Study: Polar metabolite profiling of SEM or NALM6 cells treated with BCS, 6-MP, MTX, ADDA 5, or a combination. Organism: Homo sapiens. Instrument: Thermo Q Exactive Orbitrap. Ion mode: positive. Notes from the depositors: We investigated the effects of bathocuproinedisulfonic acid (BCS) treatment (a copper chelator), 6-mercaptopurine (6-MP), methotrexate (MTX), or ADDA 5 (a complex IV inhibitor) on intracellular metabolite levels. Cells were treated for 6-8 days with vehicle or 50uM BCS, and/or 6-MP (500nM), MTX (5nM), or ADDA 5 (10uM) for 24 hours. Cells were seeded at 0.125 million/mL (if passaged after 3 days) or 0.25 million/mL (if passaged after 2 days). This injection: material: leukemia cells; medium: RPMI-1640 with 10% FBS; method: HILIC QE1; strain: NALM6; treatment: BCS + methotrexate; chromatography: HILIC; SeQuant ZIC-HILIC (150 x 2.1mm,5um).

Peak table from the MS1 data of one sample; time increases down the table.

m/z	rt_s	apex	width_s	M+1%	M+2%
154.097	91	2.5e5	34	-	-
115.086	91	1.5e5	28	-	-
131.081	91	1.3e5	11	-	-
95.060	91	1.3e5	51	-	-
193.108	91	8.5e4	19	-	-
100.050	91	8.2e4	16	-	-
196.133	91	5.5e4	13	-	-
136.076	91	5.0e4	19	-	-
473.264	91	4.6e4	15	-	-
518.256	93	6.5e5	24	-	-
386.162	93	2.8e5	58	-	-
436.222	93	1.6e5	26	-	-
439.224	93	1.4e5	19	-	-
104.107	93	1.3e5	19	-	-
74.098	93	9.8e4	15	-	-
113.034	93	7.7e4	16	-	-
395.151	93	7.6e4	15	-	-
477.166	93	6.9e4	8	-	-
187.180	93	6.6e4	7	-	-
365.026	93	6.5e4	11	-	-
416.263	93	6.2e4	28	-	-
204.065	93	6.1e4	24	-	-
208.169	95	9.4e4	23	-	-
192.138	95	8.4e4	28	-	-
425.287	95	7.8e4	13	-	-
485.219	95	7.4e4	29	-	-
154.122	95	6.7e4	10	-	-
78.956	95	6.6e4	15	-	-
240.180	95	5.4e4	11	-	-
101.034	96	4.0e5	8	-	-
100.076	96	6.6e4	13	-	-
206.067	96	6.4e4	21	-	-
195.135	96	6.0e4	11	-	-
428.384	98	2.4e5	24	-	-
286.097	98	2.4e5	16	-	-
448.232	98	2.0e5	23	-	-
374.362	98	1.7e5	13	-	-
484.253	98	1.6e5	34	-	-
280.100	98	1.3e5	24	-	-
503.230	98	1.3e5	19	-	-
